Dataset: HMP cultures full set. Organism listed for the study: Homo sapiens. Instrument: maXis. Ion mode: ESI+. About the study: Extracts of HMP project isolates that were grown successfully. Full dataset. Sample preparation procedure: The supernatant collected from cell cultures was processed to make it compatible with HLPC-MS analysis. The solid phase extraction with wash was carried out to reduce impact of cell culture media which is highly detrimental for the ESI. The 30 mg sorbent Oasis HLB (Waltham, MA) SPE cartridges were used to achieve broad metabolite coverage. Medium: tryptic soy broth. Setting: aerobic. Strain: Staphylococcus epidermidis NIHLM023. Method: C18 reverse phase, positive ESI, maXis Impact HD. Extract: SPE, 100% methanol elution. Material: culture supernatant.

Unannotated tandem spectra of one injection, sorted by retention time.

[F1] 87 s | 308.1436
84.0369 <34>
84.0729 <53>
102.0493 <19>
104.0458 <54>
116.0629 <12>
129.0968 <77>
133.0261 <13>
139.0805 <13>
150.0551 <40>
181.0923 <14>
195.1101 <12>
199.1067 <13>
205.0966 <25>
209.0920 <27>
211.1142 <22>
222.1189 <26>
223.1052 <10>
240.1331 <47>
247.1093 <20>
275.1388 <38>
284.1396 <100>
286.1378 <9>

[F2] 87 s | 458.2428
84.0369 <7>
84.0729 <8>
86.0893 <27>
102.0457 <4>
129.0982 <11>
131.1142 <5>
203.1001 <45>
204.1093 <6>
215.1376 <12>
217.1165 <100>
218.1198 <11>
239.1472 <4>
243.1325 <5>
244.1266 <12>
343.1979 <5>
360.6918 <9>

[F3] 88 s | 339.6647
84.0359 <10>
86.0892 <14>
110.0652 <10>
129.0997 <5>
130.0445 <9>
147.0711 <19>
165.0733 <11>
168.0294 <5>
171.0609 <5>
172.0471 <5>
189.0746 <11>
190.0593 <28>
193.0667 <6>
217.0670 <6>
218.0542 <5>
227.1005 <21>
235.0807 <100>
236.0840 <6>
244.1283 <18>
259.0784 <6>
304.1024 <24>
322.1135 <30>

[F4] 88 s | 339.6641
84.0734 <8>
86.0895 <19>
110.0632 <14>
115.0826 <9>
122.0176 <8>
130.0208 <10>
130.0450 <12>
146.0732 <10>
147.0736 <19>
165.0731 <16>
189.0732 <12>
190.0591 <53>
193.0696 <12>
217.0721 <22>
218.0515 <15>
227.1011 <18>
235.0813 <100>
236.0815 <10>
244.1309 <32>
294.1218 <10>
304.1061 <38>
322.1188 <25>

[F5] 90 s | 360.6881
84.0364 <4>
84.0730 <18>
86.0892 <6>
110.0651 <39>
116.0649 <100>
129.0972 <25>
176.1170 <7>
226.1149 <6>
235.1210 <5>
253.1293 <5>
289.1583 <34>
303.1544 <11>
360.6878 <84>

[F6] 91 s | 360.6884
84.0374 <15>
84.0736 <26>
86.0905 <8>
110.0656 <56>
116.0651 <100>
129.0974 <30>
130.1005 <6>
156.0738 <5>
176.1142 <10>
181.0583 <5>
209.0911 <5>
223.1544 <5>
226.1160 <8>
235.1194 <6>
239.1455 <4>
251.1478 <4>
289.1578 <39>
303.1570 <18>
305.1746 <6>
333.0551 <5>
355.1616 <6>
360.6883 <91>

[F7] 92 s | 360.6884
83.0523 <5>
84.0363 <11>
84.0735 <24>
86.0894 <9>
110.0656 <58>
116.0649 <100>
117.0681 <5>
129.0978 <31>
156.0741 <5>
176.1162 <12>
226.1151 <8>
235.1161 <5>
251.1483 <4>
253.1302 <6>
289.1575 <37>
303.1578 <13>
312.1617 <4>
360.6884 <85>

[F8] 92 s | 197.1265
90.9443 <1>
98.0533 <3>
100.0696 <3>
107.0462 <1>
109.0829 <1>
113.0668 <1>
120.0782 <1>
124.1068 <6>
140.0880 <1>
141.1334 <2>
151.0854 <1>
153.0605 <1>
154.0705 <10>
154.1154 <1>
155.0784 <1>
169.1311 <11>
170.1331 <1>
176.0117 <1>
180.0588 <1>
180.0957 <1>
197.1263 <100>

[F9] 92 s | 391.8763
84.0380 <23>
84.0727 <100>
86.0884 <81>
102.0504 <28>
120.0605 <18>
120.0761 <13>
129.0974 <41>
130.0450 <27>
130.0690 <12>
130.0966 <12>
169.1310 <15>
197.1263 <49>
198.1287 <12>
217.1159 <71>
219.1334 <16>
226.0758 <13>
243.1113 <14>
244.1297 <61>
245.1273 <34>
349.1835 <13>
371.2158 <13>
380.1966 <23>

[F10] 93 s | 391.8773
84.0384 <20>
84.0739 <92>
86.0886 <57>
87.0917 <14>
102.0481 <11>
129.0666 <12>
129.0980 <95>
147.0770 <11>
154.0694 <15>
169.1303 <12>
197.1269 <100>
199.1040 <19>
217.1163 <45>
244.1313 <38>
245.1277 <16>
349.1872 <15>
354.1765 <13>
354.2071 <12>
375.1884 <13>
380.2007 <21>
385.8743 <13>
386.2115 <18>

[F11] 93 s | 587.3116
84.0728 <38>
86.0893 <16>
110.0628 <7>
129.0968 <24>
156.0744 <7>
161.0898 <7>
197.1242 <8>
203.0984 <11>
217.1169 <100>
218.1214 <10>
223.1538 <7>
226.1187 <9>
243.1053 <7>
260.1309 <7>
291.1419 <9>
458.2420 <10>
479.2535 <9>
482.2220 <7>
527.7806 <14>
578.8074 <9>
585.3077 <8>
587.3113 <100>

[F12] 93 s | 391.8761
84.0740 <72>
86.0892 <62>
87.0924 <7>
102.0471 <12>
110.0659 <13>
120.0570 <8>
120.0759 <14>
129.0972 <30>
132.0950 <7>
147.0719 <13>
168.0980 <10>
169.1300 <15>
171.1158 <6>
181.0573 <8>
197.1266 <100>
198.1279 <13>
217.1196 <17>
244.1283 <22>
349.1834 <7>
380.2039 <10>
385.8733 <10>
386.2053 <9>

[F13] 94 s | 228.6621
84.0731 <34>
85.0805 <7>
86.0908 <7>
95.0403 <8>
99.0497 <7>
101.1022 <21>
110.0684 <8>
115.0458 <9>
116.0656 <100>
118.0811 <15>
124.1057 <9>
129.0943 <24>
130.1017 <20>
136.0723 <8>
156.0814 <7>
157.1293 <20>
175.1193 <7>
181.1014 <12>
197.1338 <8>
200.1709 <7>
209.1534 <10>
227.1455 <12>

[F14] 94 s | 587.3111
84.0374 <6>
84.0738 <23>
86.0901 <8>
129.0983 <30>
135.0497 <6>
156.0692 <6>
199.1100 <6>
203.1000 <12>
217.1179 <86>
226.1157 <7>
243.1149 <6>
268.0902 <6>
278.1513 <6>
437.2144 <6>
465.2580 <12>
470.7367 <6>
479.2611 <10>
527.7826 <7>
578.7989 <9>
584.2615 <8>
585.3047 <9>
587.3076 <100>

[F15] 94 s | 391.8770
84.0366 <16>
84.0732 <40>
85.0425 <9>
86.0896 <56>
102.0482 <8>
120.0591 <9>
129.0954 <20>
147.0713 <8>
169.1310 <10>
181.0580 <8>
195.1133 <8>
197.1259 <100>
198.1278 <16>
199.1068 <11>
209.0890 <7>
217.1171 <40>
226.1184 <13>
244.1302 <32>
245.1228 <11>
327.1688 <9>
380.2021 <11>
385.8688 <8>

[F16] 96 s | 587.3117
84.0744 <25>
86.0866 <8>
129.0956 <11>
156.0773 <8>
187.1070 <7>
196.1112 <5>
203.1034 <5>
217.1158 <51>
218.1181 <8>
226.1195 <5>
235.1170 <5>
243.1045 <6>
244.1242 <5>
309.1569 <8>
312.1647 <7>
470.7366 <5>
479.7518 <6>
482.2274 <5>
578.3073 <7>
578.8046 <9>
585.3083 <5>
587.3103 <100>

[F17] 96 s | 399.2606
86.0882 <11>
107.0427 <6>
185.1623 <12>
187.1047 <100>
188.1063 <10>
213.1258 <5>
217.1192 <4>
229.1567 <7>
397.2084 <4>

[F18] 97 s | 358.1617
83.0518 <7>
84.0375 <35>
84.0731 <25>
86.0889 <52>
88.0306 <14>
110.0651 <68>
116.0653 <100>
129.0977 <66>
134.0409 <50>
171.1042 <12>
176.1149 <11>
189.1220 <9>
197.1258 <58>
225.1243 <22>
227.1049 <12>
229.1532 <8>
253.1300 <7>
289.1557 <33>
303.1589 <11>
305.6790 <7>
352.1728 <7>
355.1607 <9>

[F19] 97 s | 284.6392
86.0892 <35>
110.0642 <88>
126.0499 <100>
129.1029 <14>
136.0358 <19>
138.0632 <16>
144.0590 <56>
166.0578 <15>
167.0947 <11>
169.0968 <12>
193.0596 <27>
194.0596 <20>
194.1072 <15>
199.1065 <12>
226.1191 <12>
227.1091 <79>
231.1079 <12>
242.0786 <13>
244.1167 <19>
251.1451 <22>
253.1339 <45>
269.1527 <16>

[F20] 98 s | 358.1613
84.0374 <31>
84.0732 <39>
86.0888 <86>
88.0327 <14>
110.0649 <75>
116.0649 <100>
129.0964 <39>
134.0401 <87>
135.0410 <11>
156.0705 <10>
157.0945 <11>
171.1093 <10>
189.1220 <12>
197.1262 <95>
198.1324 <13>
225.1194 <21>
226.1185 <22>
229.1537 <13>
239.1450 <12>
251.1484 <10>
289.1595 <39>
303.1520 <13>

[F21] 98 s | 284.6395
84.0710 <9>
86.0868 <29>
98.0534 <53>
102.0480 <14>
110.0643 <100>
116.0662 <9>
126.0493 <34>
137.0655 <9>
138.0594 <7>
144.0617 <10>
148.0809 <8>
156.0739 <8>
165.0623 <25>
183.0850 <7>
193.0518 <6>
209.1050 <8>
227.1124 <35>
241.1180 <12>
251.1442 <12>
253.1356 <10>
267.1331 <10>
280.1783 <9>

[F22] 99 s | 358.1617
84.0373 <41>
84.0732 <33>
86.0884 <94>
88.0314 <36>
102.0482 <8>
110.0652 <48>
116.0285 <20>
116.0643 <100>
129.0588 <9>
129.0969 <49>
134.0399 <96>
135.0444 <13>
176.1164 <16>
181.0592 <8>
189.1217 <9>
197.1267 <99>
225.1211 <39>
226.1249 <12>
253.1288 <14>
289.1594 <24>
303.1534 <16>
351.6817 <8>

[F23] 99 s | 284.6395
83.0540 <11>
84.0358 <25>
86.0886 <41>
98.0518 <36>
102.0506 <7>
110.0636 <100>
115.0369 <8>
116.0654 <22>
126.0501 <48>
133.0930 <8>
144.0633 <14>
178.1405 <9>
193.0591 <16>
208.1008 <12>
227.1128 <21>
228.1083 <14>
235.1173 <9>
240.1226 <7>
244.0622 <7>
244.1211 <8>
246.0526 <7>
253.1346 <9>

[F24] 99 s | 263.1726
84.0371 <14>
86.0893 <100>
110.0623 <14>
116.0671 <65>
119.0446 <17>
120.0738 <87>
129.0977 <42>
132.0777 <12>
136.0704 <29>
147.1078 <16>
154.0750 <13>
157.1294 <76>
171.1128 <13>
173.0562 <13>
195.1075 <11>
196.0692 <11>
208.1280 <13>
213.0846 <13>
223.0946 <16>
244.1648 <94>
245.0960 <18>
251.0738 <38>

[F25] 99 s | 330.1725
84.0353 <41>
85.0226 <21>
86.0896 <54>
102.0484 <21>
103.0530 <10>
110.0663 <14>
130.0454 <22>
143.0774 <10>
143.1144 <10>
148.0571 <13>
171.1095 <21>
187.1408 <100>
188.1377 <12>
215.1377 <39>
232.1443 <11>
238.0479 <13>
240.1355 <11>
258.9421 <10>
267.1420 <34>
270.1796 <12>
313.2078 <11>
319.1610 <13>

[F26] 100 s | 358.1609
84.0355 <18>
84.0715 <18>
86.0892 <86>
88.0327 <11>
110.0657 <33>
116.0649 <100>
117.0681 <9>
129.0643 <10>
129.0965 <22>
134.0390 <86>
156.0741 <18>
166.0564 <12>
176.1156 <10>
181.0592 <10>
197.1265 <81>
198.1286 <14>
225.1207 <19>
226.1241 <12>
229.1466 <9>
235.1141 <17>
289.1618 <28>
339.1173 <9>

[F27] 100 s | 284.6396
84.0672 <13>
85.0918 <14>
86.0874 <51>
90.0442 <13>
98.0540 <27>
110.0644 <100>
126.0512 <79>
137.0647 <16>
144.0598 <37>
156.0722 <33>
166.0577 <15>
169.0967 <12>
183.1491 <13>
193.0571 <19>
195.0791 <15>
207.0164 <13>
207.1204 <19>
227.1093 <50>
227.2779 <14>
228.1076 <12>
235.1181 <20>
253.1329 <44>

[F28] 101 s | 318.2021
84.0385 <4>
86.0899 <17>
87.0502 <5>
102.0489 <11>
116.0643 <7>
128.0988 <5>
130.0445 <14>
142.0807 <16>
148.0562 <23>
171.1456 <19>
173.1256 <100>
174.1311 <9>
200.1422 <5>
201.1204 <29>
227.1013 <4>
244.1331 <5>
255.1149 <4>

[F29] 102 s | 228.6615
84.0736 <100>
87.0895 <8>
99.0767 <11>
101.1036 <15>
113.0235 <8>
116.0670 <58>
129.0993 <39>
130.1011 <8>
138.1230 <12>
142.0856 <10>
154.0622 <10>
169.0948 <9>
183.1433 <12>
185.0474 <9>
186.1659 <9>
188.0629 <11>
190.0461 <11>
197.1675 <12>
200.1709 <12>
211.0646 <9>
211.1431 <10>
214.0902 <14>

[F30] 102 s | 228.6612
84.0733 <48>
86.0881 <28>
101.1004 <9>
114.0842 <8>
116.0652 <100>
121.0991 <10>
122.9598 <7>
128.9789 <8>
129.0950 <29>
153.9352 <7>
155.0552 <7>
158.0902 <23>
181.9445 <9>
183.1435 <20>
195.1069 <8>
197.1651 <13>
200.1732 <11>
204.9543 <8>
211.1399 <9>
211.1602 <7>
214.0823 <9>
225.0793 <9>

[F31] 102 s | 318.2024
84.0374 <11>
84.0745 <6>
86.0894 <39>
102.0491 <15>
116.0647 <16>
118.0793 <6>
129.0996 <13>
130.0457 <22>
136.0698 <17>
142.0843 <27>
147.0670 <8>
148.0555 <32>
171.1458 <29>
173.1256 <100>
174.1298 <12>
181.0948 <5>
199.1422 <13>
199.1776 <12>
201.1223 <27>
217.1548 <7>
244.1299 <12>
255.1044 <5>

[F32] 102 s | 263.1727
84.0730 <22>
86.0885 <100>
98.0521 <22>
110.0690 <14>
116.0642 <97>
120.0731 <79>
129.0968 <22>
136.0693 <58>
147.1065 <37>
152.1025 <14>
156.0776 <14>
157.1292 <86>
166.0766 <19>
171.1134 <26>
216.0561 <13>
226.1399 <16>
227.1080 <14>
240.0833 <18>
244.1662 <88>
245.1656 <38>
251.0710 <35>
255.1384 <13>

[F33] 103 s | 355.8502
84.0363 <37>
86.0862 <22>
109.0682 <15>
110.0664 <100>
110.0965 <19>
120.0730 <18>
129.0975 <23>
130.0627 <16>
134.0643 <20>
140.0781 <16>
157.1276 <39>
181.0549 <20>
185.0988 <30>
197.1278 <24>
199.0993 <30>
215.1386 <48>
252.1411 <17>
293.0858 <17>
332.6806 <22>
339.1165 <30>
340.1966 <16>
353.1596 <20>

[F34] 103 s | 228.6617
84.0735 <100>
85.0756 <7>
86.0878 <29>
101.1025 <37>
110.0214 <7>
110.0602 <9>
116.0649 <92>
129.0969 <68>
133.0664 <10>
142.0758 <7>
150.0615 <7>
152.1359 <9>
167.0726 <9>
181.9755 <7>
182.1015 <10>
183.1471 <14>
197.1641 <27>
201.0053 <7>
202.0753 <9>
209.7790 <8>
210.1566 <10>
214.0806 <7>

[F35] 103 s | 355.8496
84.0386 <22>
84.0737 <28>
85.0421 <22>
86.0897 <100>
105.0605 <15>
112.0793 <18>
129.0615 <29>
129.0966 <27>
157.1311 <30>
170.1172 <18>
197.1251 <14>
198.0469 <15>
199.1072 <51>
211.1547 <18>
219.0719 <14>
227.0972 <44>
243.1321 <35>
250.1743 <14>
278.1357 <15>
279.0879 <19>
339.1203 <24>
353.1624 <18>

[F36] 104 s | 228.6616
84.0733 <44>
86.0890 <69>
101.1022 <10>
116.0644 <100>
117.0672 <8>
125.0708 <5>
129.0978 <55>
130.1023 <5>
138.1170 <6>
146.0564 <4>
157.0516 <5>
157.1278 <4>
181.0304 <4>
181.0928 <10>
183.1450 <18>
184.1462 <6>
188.0769 <5>
197.1637 <19>
200.1801 <6>
201.1804 <4>
211.1444 <7>
213.7577 <4>

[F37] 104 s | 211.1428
86.0940 <3>
93.0367 <4>
98.0506 <5>
110.0678 <2>
113.0660 <5>
114.0634 <4>
114.0842 <7>
114.9447 <3>
115.0567 <3>
118.0612 <4>
127.0803 <5>
138.0726 <5>
154.0707 <5>
156.0710 <3>
168.0997 <3>
173.9730 <3>
182.9928 <3>
183.1473 <11>
194.1136 <3>
211.1416 <100>

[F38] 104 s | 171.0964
97.1037 <12>
97.9413 <8>
113.0297 <15>
116.9300 <12>
128.0569 <8>
150.0098 <12>
154.9619 <8>
162.0063 <14>
165.0360 <11>
171.0952 <100>

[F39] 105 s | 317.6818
84.0380 <20>
84.0737 <18>
86.0894 <20>
91.0470 <18>
102.0485 <14>
116.0661 <10>
119.0429 <14>
129.0975 <64>
130.0453 <28>
136.0709 <100>
137.0745 <9>
142.0816 <17>
147.0407 <9>
147.0722 <17>
148.0559 <30>
173.1254 <21>
199.1769 <14>
227.1006 <21>
244.1284 <68>
245.1326 <9>
256.1653 <13>
292.1682 <20>

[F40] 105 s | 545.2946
84.0369 <12>
86.0874 <8>
115.0813 <15>
120.0773 <10>
129.0556 <9>
130.0402 <11>
147.0714 <21>
148.0525 <7>
171.0722 <9>
189.0887 <8>
213.0914 <7>
217.0881 <10>
231.0945 <17>
244.1275 <100>
245.1281 <17>
345.1778 <59>
346.1831 <11>
357.2115 <13>
360.6860 <7>
369.2167 <8>
543.2796 <12>
545.2980 <14>

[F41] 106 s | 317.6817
84.0373 <11>
84.0727 <11>
86.0887 <8>
91.0470 <10>
102.0486 <9>
119.0439 <12>
129.0972 <38>
130.0446 <19>
136.0711 <100>
137.0750 <9>
142.0808 <11>
147.0385 <10>
147.0722 <16>
148.0573 <18>
159.1091 <10>
173.1245 <12>
227.1029 <18>
244.1279 <55>
245.1306 <8>
256.1652 <12>
286.1638 <8>
292.1658 <17>

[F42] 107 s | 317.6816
84.0363 <15>
84.0733 <14>
91.0465 <12>
102.0487 <19>
119.0430 <14>
129.0975 <49>
130.0439 <18>
136.0712 <100>
142.0816 <11>
147.0404 <8>
147.0724 <19>
148.0564 <14>
159.1091 <15>
173.1251 <8>
227.1008 <25>
244.1278 <51>
245.1313 <8>
256.1642 <13>
275.1385 <7>
286.1649 <8>
292.1668 <22>
295.1710 <12>

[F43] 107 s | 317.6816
84.0369 <18>
84.0733 <14>
91.0478 <9>
102.0490 <13>
119.0431 <8>
129.0975 <53>
130.0454 <17>
136.0709 <100>
137.0742 <7>
142.0829 <9>
147.0394 <11>
147.0730 <16>
148.0570 <15>
159.1096 <21>
187.1046 <8>
227.1008 <20>
244.1282 <55>
245.1318 <8>
256.1641 <12>
275.1363 <6>
292.1665 <17>
309.1671 <6>

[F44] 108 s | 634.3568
84.0706 <8>
129.0973 <41>
130.0452 <4>
136.0701 <17>
147.0716 <12>
150.0841 <5>
159.1099 <5>
201.0868 <6>
210.1551 <5>
226.1204 <5>
227.0976 <7>
244.1279 <100>
245.1268 <14>
256.1661 <9>
292.1646 <8>
343.1958 <7>
344.1916 <6>
368.1993 <4>
391.2337 <16>
392.2383 <5>
433.1952 <4>
634.3606 <84>

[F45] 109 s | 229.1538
83.0513 <7>
84.0723 <9>
85.0205 <6>
86.0893 <7>
86.9832 <6>
98.0529 <7>
108.0459 <7>
125.0677 <13>
132.0044 <5>
153.0961 <10>
158.0194 <9>
158.0905 <8>
181.0916 <13>
182.1042 <6>
183.1591 <6>
184.1096 <10>
186.0528 <6>
197.1060 <8>
212.0316 <11>
215.0931 <5>
226.0282 <7>
229.1527 <100>

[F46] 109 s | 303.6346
84.0362 <14>
86.0888 <74>
102.0491 <14>
118.0814 <10>
144.0769 <6>
157.1303 <100>
158.1324 <5>
185.1274 <31>
186.1321 <5>
188.0666 <10>
198.1253 <4>
203.1010 <14>
205.0929 <6>
231.0917 <9>
231.1672 <9>
245.0770 <6>
277.1164 <5>

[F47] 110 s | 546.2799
86.0896 <100>
129.0975 <7>
130.0464 <8>
141.0612 <19>
147.0739 <21>
148.0551 <12>
159.0733 <28>
173.1246 <8>
185.1621 <7>
187.0694 <36>
213.1564 <8>
229.0540 <8>
244.1281 <77>
247.1292 <49>
248.1276 <8>
300.1548 <88>
301.1556 <8>
360.2118 <17>
371.2321 <14>
399.2259 <31>
400.2316 <16>
543.2792 <13>

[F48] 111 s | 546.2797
84.0361 <7>
86.0892 <58>
87.0921 <7>
130.0441 <6>
141.0652 <9>
148.0564 <12>
159.0738 <28>
187.0678 <27>
187.1065 <9>
201.1227 <7>
213.1586 <17>
244.1282 <37>
247.1275 <69>
272.1569 <15>
300.1559 <100>
301.1554 <9>
302.1573 <8>
345.1745 <8>
360.2131 <12>
371.2255 <9>
399.2250 <21>
400.2253 <9>

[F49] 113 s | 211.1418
86.0901 <25>
98.0529 <4>
110.0645 <6>
114.0890 <4>
130.0423 <3>
138.1221 <3>
149.9300 <6>
156.0769 <4>
166.1183 <3>
167.1099 <2>
183.1480 <9>
192.0596 <3>
207.1203 <2>
211.1421 <100>

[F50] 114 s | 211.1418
85.0326 <4>
86.0893 <36>
88.0325 <8>
98.0501 <5>
110.0648 <16>
138.1201 <8>
142.0795 <3>
151.1113 <3>
153.0642 <3>
154.0744 <7>
155.0784 <6>
167.1665 <7>
168.9325 <4>
179.0280 <5>
181.9527 <5>
183.1393 <14>
185.1163 <4>
190.0362 <7>
195.0916 <4>
195.1212 <3>
207.1253 <6>
211.1421 <100>

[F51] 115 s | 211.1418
86.0900 <27>
98.0498 <6>
102.9622 <2>
111.0380 <4>
114.0849 <12>
131.9211 <5>
134.0605 <3>
138.0477 <6>
138.1245 <4>
154.0657 <15>
156.0731 <7>
162.0905 <3>
183.1493 <10>
184.1379 <4>
184.1514 <5>
189.0214 <4>
191.1114 <12>
211.1430 <100>

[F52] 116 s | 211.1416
84.0368 <8>
86.0899 <34>
98.0546 <26>
110.0668 <16>
116.0618 <8>
127.0716 <4>
139.1265 <10>
150.0885 <9>
154.0681 <13>
181.0959 <8>
183.1435 <18>
187.0781 <11>
194.1136 <8>
195.0981 <10>
196.1188 <6>
211.1427 <100>

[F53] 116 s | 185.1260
85.0210 <3>
86.0898 <69>
101.9398 <4>
109.0573 <5>
111.0673 <4>
112.1062 <7>
112.9496 <3>
113.1115 <4>
113.9541 <4>
114.0875 <13>
128.0496 <4>
133.9550 <4>
140.1012 <18>
141.1086 <8>
144.9847 <5>
146.9527 <5>
157.1301 <4>
160.9673 <3>
163.1149 <4>
165.1240 <4>
173.0500 <5>
185.1253 <100>

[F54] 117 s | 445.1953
84.0368 <57>
86.0926 <11>
102.0481 <98>
110.0679 <10>
116.0619 <9>
129.0929 <10>
130.0452 <67>
131.0424 <8>
133.0561 <11>
142.0800 <21>
147.0722 <100>
169.1312 <12>
217.1199 <8>
229.1520 <62>
241.0833 <21>
248.0748 <9>
258.1063 <44>
259.1131 <10>
285.1303 <9>
299.1248 <15>
316.1417 <9>
443.2464 <12>

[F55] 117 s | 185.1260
74.9441 <2>
82.0549 <2>
86.0886 <34>
87.0948 <2>
91.9321 <2>
95.0493 <2>
102.9521 <2>
103.0459 <2>
112.1064 <13>
114.0860 <7>
116.9768 <2>
132.9389 <2>
139.9535 <2>
140.0877 <3>
140.1037 <6>
143.9539 <2>
157.1290 <14>
159.9610 <2>
160.9659 <4>
163.9388 <3>
178.9838 <2>
185.1252 <100>

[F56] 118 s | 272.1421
84.0372 <100>
86.0909 <19>
102.0466 <26>
115.0830 <33>
129.0940 <16>
130.0441 <83>
142.0801 <12>
143.1140 <20>
148.0557 <27>
171.1069 <12>
211.1460 <31>
226.1204 <57>
235.0540 <16>
241.0766 <16>
244.0087 <11>
244.1295 <19>
245.0760 <12>
253.1235 <11>
258.1120 <13>
259.0707 <39>
259.1242 <16>
268.1587 <22>

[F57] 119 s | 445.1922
84.0374 <48>
101.0657 <16>
102.0475 <64>
103.0515 <8>
117.0963 <8>
130.0242 <9>
130.0431 <68>
132.0945 <9>
142.0806 <24>
147.0708 <100>
147.1088 <13>
167.0868 <8>
229.1517 <39>
230.1140 <8>
240.0957 <9>
241.0786 <22>
244.1283 <8>
245.1122 <34>
258.1056 <21>
258.1300 <9>
259.1076 <11>
299.1152 <8>

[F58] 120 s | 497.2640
127.0789 <11>
155.0753 <16>
230.1085 <100>
231.1105 <10>
240.1664 <6>
268.1569 <6>
497.2657 <12>

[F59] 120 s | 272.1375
84.0360 <100>
84.0714 <21>
86.0888 <91>
96.0214 <13>
100.0694 <13>
102.0462 <35>
130.0414 <33>
139.9971 <16>
143.1104 <61>
148.0551 <32>
153.0936 <16>
187.0733 <13>
203.0748 <13>
211.1403 <14>
211.9762 <14>
226.1040 <29>
228.0386 <13>
235.0667 <17>
241.0782 <51>
244.1374 <17>
251.0762 <24>
269.1566 <16>

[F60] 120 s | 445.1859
84.0353 <35>
85.0386 <6>
86.0891 <18>
101.0605 <6>
102.0460 <56>
130.0429 <31>
142.0777 <20>
147.0697 <100>
173.1225 <9>
185.1550 <7>
213.1502 <6>
217.1172 <6>
219.1273 <6>
229.1023 <6>
229.1445 <21>
230.1066 <5>
241.0774 <8>
244.1210 <13>
245.1070 <41>
258.1012 <18>
268.1160 <5>
299.1187 <6>
